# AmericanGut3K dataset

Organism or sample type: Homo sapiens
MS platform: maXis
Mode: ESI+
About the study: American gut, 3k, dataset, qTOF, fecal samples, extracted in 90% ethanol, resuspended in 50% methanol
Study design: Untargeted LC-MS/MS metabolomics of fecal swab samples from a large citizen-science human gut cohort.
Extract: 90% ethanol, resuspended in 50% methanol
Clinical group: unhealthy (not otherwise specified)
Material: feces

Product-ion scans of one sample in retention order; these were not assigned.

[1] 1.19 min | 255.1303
84.076 10
87.046 11
89.063 10
96.042 7
116.065 12
120.082 11
121.047 9
132.080 12
134.100 7
136.074 9
137.058 7
139.040 8
140.031 8
145.046 8
147.092 8
148.109 42
152.073 7
159.089 8
170.120 8
175.123 100
177.116 12
190.110 8
205.036 16
207.119 8
208.064 8
210.088 8
216.938 10
219.111 22
224.025 11
226.057 9
233.034 8
237.068 17
237.126 53
238.072 9
238.106 17
251.045 8

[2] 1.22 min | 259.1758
96.074 8
116.072 9
138.100 11
142.086 8
152.073 8
164.073 8
169.172 8
170.096 10
182.062 8
184.100 8
191.071 12
196.147 9
197.133 11
202.961 9
207.053 8
208.065 9
214.073 7
215.019 11
215.117 8
216.087 8
219.012 9
221.146 8
223.768 11
225.883 7
229.003 7
235.041 13
236.126 9
241.085 18
242.106 18
242.147 20
243.138 8
246.138 9
253.057 10
257.018 9
257.153 10
259.176 100

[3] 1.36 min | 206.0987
99.040 2
118.065 15
131.955 3
132.076 6
133.083 3
142.068 2
143.073 2
144.079 13
145.087 3
146.058 29
147.060 5
160.094 2
162.056 3
169.038 3
170.062 4
171.055 3
176.109 2
179.173 3
188.024 5
188.068 100
189.073 13
190.078 2
191.040 3
194.997 3
206.098 3

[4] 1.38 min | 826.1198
146.059 5
159.091 5
188.070 24
205.098 10
206.100 9
247.908 6
269.076 5
269.935 5
291.919 6
301.021 7
322.268 5
334.385 7
385.181 5
393.962 5
405.035 5
432.243 5
433.059 5
438.514 6
476.168 5
477.985 6
485.092 8
487.130 5
495.698 6
496.956 6
543.635 5
547.131 5
558.023 8
584.668 7
588.160 6
599.559 5
621.701 5
622.032 100
623.026 20
624.036 6
626.380 6
823.184 5

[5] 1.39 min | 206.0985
118.064 10
132.078 4
143.072 2
144.079 5
146.059 34
147.066 3
159.088 4
170.058 4
188.070 100
189.070 7
206.097 3

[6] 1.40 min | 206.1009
117.057 3
118.064 13
132.080 3
142.065 4
143.074 4
144.080 15
146.059 33
147.061 3
159.092 13
160.074 2
170.059 5
188.069 100
189.072 17

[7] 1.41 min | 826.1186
153.865 3
188.070 35
189.068 4
196.097 4
197.063 9
205.096 15
206.096 3
226.941 3
231.194 4
240.029 4
249.052 4
271.026 3
316.190 3
331.955 4
351.969 3
387.033 3
393.974 7
415.034 4
417.071 4
433.084 3
438.055 3
446.188 4
449.949 4
450.082 5
455.987 8
479.044 3
539.897 5
539.994 6
622.031 100
623.034 8
628.060 4
633.027 3
634.768 4
705.290 5
712.005 3
720.062 3

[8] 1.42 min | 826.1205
132.081 5
159.093 4
185.059 4
188.066 16
197.046 4
205.096 26
206.102 6
257.069 3
276.033 3
287.055 3
287.946 3
288.953 3
294.020 4
333.068 4
336.949 3
415.971 7
437.150 4
438.371 3
442.068 4
457.984 4
476.983 4
478.961 3
482.207 3
492.559 4
532.619 4
540.002 6
596.463 4
612.112 4
621.965 11
622.030 100
623.026 20
625.120 3
638.024 3
644.014 5
644.158 3
722.110 3

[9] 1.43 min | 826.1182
118.069 2
146.061 3
147.062 3
184.046 3
188.072 17
189.069 2
205.093 11
206.103 6
206.971 3
217.999 2
227.083 4
291.936 3
292.942 2
329.949 2
351.990 2
393.971 5
477.987 4
510.015 4
514.176 2
524.056 3
529.156 3
533.108 2
540.003 4
558.017 8
619.058 3
622.029 100
623.028 10
656.570 2

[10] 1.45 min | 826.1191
170.975 3
188.069 22
189.068 2
205.056 3
205.095 30
206.098 4
226.973 2
227.077 2
227.904 2
232.919 2
239.063 2
244.931 2
286.054 3
305.026 2
331.953 2
346.127 2
363.272 2
370.081 2
403.050 2
410.046 3
413.973 2
415.962 5
426.031 2
474.035 2
477.981 2
531.682 2
540.010 4
558.014 5
621.933 2
622.031 100
622.945 2
623.032 15
623.096 3
635.191 3

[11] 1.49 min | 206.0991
117.059 2
118.064 9
132.078 4
143.071 3
144.080 6
146.059 25
147.061 3
159.090 7
170.059 4
188.070 100
189.073 10

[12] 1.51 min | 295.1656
84.080 28
96.041 14
98.093 9
121.064 14
121.081 8
129.103 15
130.084 17
147.060 12
147.109 9
154.050 8
171.035 12
178.135 7
180.073 10
184.107 10
191.087 10
192.114 8
196.056 9
209.121 9
215.948 9
218.113 8
226.274 9
228.125 10
232.129 8
233.132 11
234.074 13
234.895 10
236.095 19
249.109 8
250.049 10
251.000 10
259.147 12
275.151 8
277.060 12
277.117 8
277.156 14
295.163 100

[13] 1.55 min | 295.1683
107.052 11
113.960 6
114.054 6
115.059 13
118.076 9
121.040 6
121.065 12
129.100 8
130.084 18
140.048 6
141.024 7
204.078 7
205.051 5
209.974 7
221.064 7
223.997 5
231.109 6
233.120 9
234.077 5
234.804 5
235.109 5
238.008 5
244.163 6
250.942 7
253.005 5
260.085 5
269.005 7
269.986 7
273.075 6
276.097 8
276.139 6
277.113 12
278.143 5
290.882 7
293.141 11
295.165 100

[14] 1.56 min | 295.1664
84.081 8
107.050 6
114.056 9
120.062 6
121.075 11
129.101 6
130.070 7
142.027 9
147.116 5
150.962 8
155.000 6
156.104 6
156.876 6
162.056 6
165.064 6
166.082 17
169.050 8
179.083 7
189.069 6
200.101 8
202.005 8
212.137 6
242.065 8
244.161 9
251.022 6
251.042 6
253.095 8
254.972 7
259.124 8
259.144 7
272.142 6
276.096 12
284.942 6
287.049 6
293.148 14
295.165 100

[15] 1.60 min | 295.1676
81.033 28
84.078 63
85.085 30
110.072 25
117.072 38
120.088 29
129.104 100
130.085 90
147.093 31
148.048 29
148.114 25
149.058 38
152.111 24
159.070 24
164.077 42
165.061 28
165.092 29
170.099 23
173.047 25
178.038 31
192.105 24
203.071 26
203.110 32
232.132 26
239.032 26
243.070 36
248.035 25
259.100 23
264.062 23
267.147 35
271.028 24
277.200 26
278.112 26
278.145 27
293.124 30
293.151 82

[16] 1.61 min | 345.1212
83.046 44
86.034 62
111.965 43
113.024 41
117.061 39
118.087 84
134.062 43
134.095 39
137.082 61
139.112 46
151.062 41
153.061 48
164.061 52
165.071 39
167.989 39
168.088 57
172.075 41
183.111 49
187.108 44
194.065 90
198.057 54
200.106 54
206.108 41
208.032 46
219.174 48
222.049 54
230.069 44
233.081 39
243.106 43
265.008 41
290.967 56
299.089 39
302.123 64
318.049 46
327.111 51
328.151 100

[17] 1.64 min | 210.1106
94.038 57
107.046 38
109.040 33
111.023 36
125.071 29
130.016 46
132.042 30
163.092 23
163.125 25
165.030 30
168.069 36
169.103 18
173.070 23
175.056 37
183.969 23
201.134 18
205.013 22
210.108 100

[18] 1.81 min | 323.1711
120.079 11
129.052 7
152.068 6
155.080 6
158.089 6
159.076 7
163.020 6
164.105 7
173.827 7
175.115 10
177.105 10
181.038 8
189.045 9
191.032 6
204.070 7
207.048 8
208.110 7
209.096 5
213.105 7
233.069 12
238.147 7
248.077 6
249.065 6
250.126 7
251.082 38
265.069 7
269.052 6
277.095 100
278.104 19
288.124 9
295.104 17
296.118 7
305.057 9
317.054 7
321.152 16
323.176 45

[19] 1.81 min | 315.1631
82.064 5
101.058 5
112.049 7
140.022 8
142.027 5
147.096 5
152.057 5
157.172 5
166.891 6
170.107 5
172.095 5
173.081 5
180.071 5
180.101 5
181.042 7
184.082 7
189.062 5
198.086 5
202.084 5
214.072 7
218.076 7
226.108 7
233.058 6
241.058 7
249.109 5
255.074 5
256.109 5
259.114 5
271.173 6
279.137 9
295.165 6
300.084 6
313.142 13
313.166 8
313.209 5
315.164 100

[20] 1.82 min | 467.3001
84.078 5
86.098 12
96.079 4
113.127 4
116.071 30
120.082 4
137.058 5
156.074 4
163.065 6
163.095 4
189.123 4
205.078 4
207.059 5
214.116 5
228.976 4
229.109 5
229.155 100
230.159 12
231.166 10
235.142 4
238.066 4
272.087 5
304.186 5
356.163 5
378.133 4
379.204 4
382.199 4
408.650 6
417.176 4
421.271 8
425.193 4
447.188 4
449.054 5
452.239 4
465.109 4
465.184 10

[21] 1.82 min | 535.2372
175.110 4
183.047 4
195.063 4
222.806 3
229.108 6
229.155 3
234.145 4
243.013 5
254.053 3
256.048 3
257.096 5
261.099 3
261.130 17
272.060 4
281.114 3
283.034 3
289.092 3
291.072 8
295.129 3
297.090 100
298.095 22
299.092 8
300.082 3
300.161 3
307.056 4
308.975 4
311.160 4
339.110 3
373.138 3
440.657 3
453.144 3
480.039 4
489.201 3
516.247 3
532.167 4
533.252 4

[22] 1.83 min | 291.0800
86.098 5
93.066 6
96.046 8
97.061 6
112.009 6
125.060 6
129.039 6
136.074 7
138.992 6
146.061 6
146.970 6
151.028 8
155.046 6
158.110 5
159.040 7
167.021 5
171.072 5
174.002 8
177.041 12
179.071 7
181.107 7
182.072 8
183.054 6
193.087 5
195.055 12
200.075 8
205.011 6
216.114 7
231.097 8
245.106 5
265.089 5
274.142 17
275.110 8
289.087 100
289.207 6
291.084 60

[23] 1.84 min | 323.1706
114.097 7
120.078 12
121.063 14
130.066 9
138.054 10
140.078 7
147.082 11
149.055 11
158.117 9
163.026 19
163.086 9
166.055 10
175.098 10
179.115 11
181.036 11
187.025 9
189.037 9
199.035 9
201.144 7
203.052 10
207.055 22
208.059 11
214.058 7
226.088 12
233.070 34
251.080 28
252.082 17
258.034 11
277.096 100
278.097 24
278.165 9
279.092 12
295.104 22
307.132 8
321.149 21
323.168 99

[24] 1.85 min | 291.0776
86.058 3
111.043 3
114.053 5
123.063 4
132.033 3
132.100 3
133.005 3
133.095 3
136.073 4
144.100 3
153.072 3
159.036 3
163.024 5
183.092 3
189.120 4
196.049 4
198.089 4
207.043 4
217.101 3
221.065 3
231.157 4
233.153 3
244.127 3
247.146 3
251.083 3
261.086 5
262.053 3
265.095 3
266.106 3
268.063 3
273.092 4
274.145 6
284.112 4
289.090 100
289.161 6
291.080 66

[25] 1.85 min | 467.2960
94.063 8
104.054 7
107.051 8
111.115 7
116.067 19
138.058 8
147.041 7
149.130 12
181.072 9
196.064 9
200.136 8
207.079 7
226.089 8
229.153 100
230.155 18
231.165 10
232.023 8
233.069 6
234.133 14
256.107 19
264.072 10
273.085 6
274.110 6
292.116 6
294.111 7
295.098 7
299.124 8
322.160 8
403.192 7
429.186 7
447.161 16
448.163 7
449.197 8
452.233 7
465.197 10
465.292 7

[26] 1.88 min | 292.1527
81.030 5
110.097 6
114.053 5
116.069 6
120.084 6
128.070 5
129.105 5
137.059 8
143.125 15
155.104 5
163.084 5
166.969 7
178.072 6
179.069 6
180.075 6
183.077 15
198.108 10
200.087 6
201.036 6
203.107 12
212.035 5
213.082 5
217.098 5
232.071 6
232.097 15
233.088 6
239.038 7
242.064 6
245.148 6
246.144 10
252.025 6
260.068 7
273.126 7
275.086 7
290.094 13
292.153 100

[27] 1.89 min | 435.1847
110.075 13
116.003 8
121.025 8
123.079 22
124.087 28
134.057 8
142.088 11
146.167 11
156.073 8
175.119 10
183.088 10
187.068 11
205.116 9
211.080 13
226.080 8
234.133 9
235.127 12
238.908 8
243.136 16
262.955 11
264.111 10
267.041 11
273.034 9
320.033 9
321.144 9
361.143 9
373.058 12
380.695 10
389.055 10
393.105 11
405.214 12
409.218 10
415.220 13
418.182 11
433.153 66
435.184 100

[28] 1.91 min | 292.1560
114.054 88
116.068 58
125.072 51
131.047 68
132.082 31
133.081 33
135.062 31
147.117 39
158.057 35
165.054 30
166.102 40
174.089 33
176.076 42
176.105 30
179.068 73
180.022 42
180.118 33
182.081 54
183.080 61
184.083 31
191.087 35
204.103 34
215.055 31
229.005 44
232.092 41
244.096 35
246.147 41
247.102 70
258.054 32
261.126 33
262.084 40
274.105 72
274.149 100
276.119 65
283.148 39
290.134 41

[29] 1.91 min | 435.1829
86.092 8
87.056 7
98.098 9
101.072 6
122.071 9
124.082 7
125.087 6
155.002 7
204.087 7
211.106 7
223.043 7
223.151 6
235.076 6
239.999 7
241.154 6
244.105 7
247.132 10
251.032 6
258.098 7
260.086 12
279.127 7
284.082 9
302.066 7
306.117 6
320.995 12
345.112 7
361.144 7
362.139 6
369.179 9
392.074 8
399.085 7
418.139 10
431.140 6
433.130 12
433.163 30
435.181 100

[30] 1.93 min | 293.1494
83.049 7
86.095 6
96.045 8
97.083 5
114.058 11
116.071 8
119.045 5
120.079 6
121.062 11
127.039 5
127.077 6
133.086 6
136.074 9
143.055 6
150.057 5
150.988 4
152.065 5
163.050 5
167.116 6
172.093 5
184.991 5
202.105 5
214.992 5
229.102 5
230.116 9
246.103 5
249.099 6
251.160 5
270.042 5
274.141 8
276.112 5
276.149 6
277.166 10
279.117 5
291.154 6
293.150 100

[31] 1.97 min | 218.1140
84.077 18
91.052 23
107.083 21
123.079 34
138.089 20
141.066 17
152.847 17
153.043 32
159.082 19
163.037 16
170.057 17
172.106 15
173.071 33
174.122 19
176.928 20
185.110 18
189.052 21
195.973 20
199.048 17
200.119 13
202.053 16
202.077 22
203.089 20
218.117 100

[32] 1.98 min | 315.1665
81.031 13
87.044 20
95.049 9
103.038 11
126.058 9
126.130 7
129.054 7
131.051 8
145.075 9
145.133 7
146.090 9
152.032 9
153.100 13
160.112 8
162.095 7
170.152 8
172.084 13
175.087 11
187.084 9
188.105 19
192.060 7
197.102 10
199.135 9
210.126 12
218.086 8
220.988 8
221.090 7
242.095 7
260.086 15
263.148 10
296.104 9
297.155 15
298.109 10
299.068 9
313.183 9
315.166 100

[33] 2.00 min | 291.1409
83.051 53
84.083 49
86.097 51
114.054 62
115.006 51
123.075 51
128.045 51
136.070 49
148.073 53
151.103 85
162.106 66
164.063 64
172.078 49
173.028 59
173.071 53
174.076 51
175.074 70
185.095 55
186.107 59
189.068 62
198.049 94
200.005 57
203.058 62
212.129 57
214.115 51
215.122 74
225.038 53
229.097 72
230.052 60
246.094 100
248.174 72
255.147 51
257.093 66
272.076 62
272.138 100
289.201 55

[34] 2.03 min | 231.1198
81.070 9
86.087 14
114.094 11
116.070 9
121.031 8
121.065 11
123.078 9
128.061 10
132.053 17
133.107 13
136.074 7
138.053 19
142.082 11
146.065 13
148.060 19
149.056 16
150.060 7
171.074 8
172.073 10
172.091 9
178.042 7
183.071 13
186.115 8
190.034 9
197.098 16
203.086 9
204.112 12
206.088 8
214.106 8
215.078 8
231.120 100

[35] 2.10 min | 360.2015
85.027 2
142.084 1
144.100 3
148.077 1
153.091 8
178.085 2
189.084 1
197.129 3
199.098 1
212.050 2
214.076 2
215.141 1
227.128 2
231.254 1
237.110 9
243.123 2
245.090 2
255.124 10
257.088 1
268.037 1
281.083 2
283.132 1
292.064 2
296.136 2
300.135 2
301.124 2
314.193 12
315.196 3
316.180 2
340.169 1
342.197 2
343.128 2
358.132 3
358.163 2
358.197 2
360.201 100

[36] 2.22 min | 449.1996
86.098 3
109.003 3
129.102 3
131.048 3
132.107 3
137.062 6
150.063 3
166.060 3
176.122 3
178.021 3
182.080 5
185.105 3
195.078 3
203.102 14
213.069 10
225.080 3
227.100 3
230.153 5
269.110 4
284.050 3
290.210 3
291.083 3
294.016 3
307.174 4
315.117 4
334.178 3
335.070 3
407.087 3
422.688 3
429.156 3
433.176 4
433.230 3
435.199 4
447.165 10
447.235 6
449.201 100

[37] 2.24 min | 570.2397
86.096 9
123.078 11
128.106 33
136.071 13
161.042 16
172.951 14
174.112 19
182.074 10
195.065 9
204.079 11
218.138 21
221.068 9
229.042 10
264.144 100
265.147 17
266.148 9
267.096 9
285.115 10
286.119 10
294.132 10
309.090 15
312.104 15
313.193 10
330.109 13
355.028 10
363.146 14
380.142 12
380.205 10
410.205 91
411.210 45
411.269 11
421.675 11
427.210 11
454.174 9
568.215 12
568.252 18

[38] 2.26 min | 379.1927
96.045 4
120.040 5
121.100 5
140.073 4
140.110 4
149.014 5
158.071 4
168.087 5
173.108 5
177.070 5
182.020 4
188.068 9
193.088 10
219.115 4
227.204 9
229.101 6
235.107 4
244.153 4
247.103 5
255.151 4
263.073 10
264.115 5
279.135 5
303.138 8
316.080 4
335.180 4
337.092 4
361.064 5
361.146 43
362.095 4
362.150 5
363.139 9
370.658 4
377.135 13
377.188 17
379.195 100

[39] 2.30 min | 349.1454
128.073 6
165.054 5
174.088 5
176.068 7
177.060 5
179.068 5
192.061 5
193.967 6
200.983 4
213.096 5
215.078 4
217.103 7
230.119 7
233.127 7
237.130 6
241.099 6
243.066 4
245.127 5
253.129 5
256.121 7
257.098 4
260.127 6
261.130 12
276.124 4
283.134 6
288.073 5
291.140 10
312.122 5
315.056 4
317.108 7
317.202 7
330.110 6
346.192 5
347.161 17
347.214 11
349.147 100

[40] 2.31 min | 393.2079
83.049 39
116.070 44
135.043 39
149.018 43
155.070 66
167.080 44
171.080 41
173.077 39
183.091 39
188.106 50
197.052 48
201.111 39
219.110 55
223.113 44
232.064 48
248.129 48
257.199 59
259.205 45
265.121 39
271.147 40
280.089 45
286.989 41
315.160 49
323.114 45
325.015 54
343.056 39
347.123 41
347.173 51
356.651 44
362.128 45
368.187 40
376.150 48
377.179 45
382.012 41
391.163 100
391.225 76
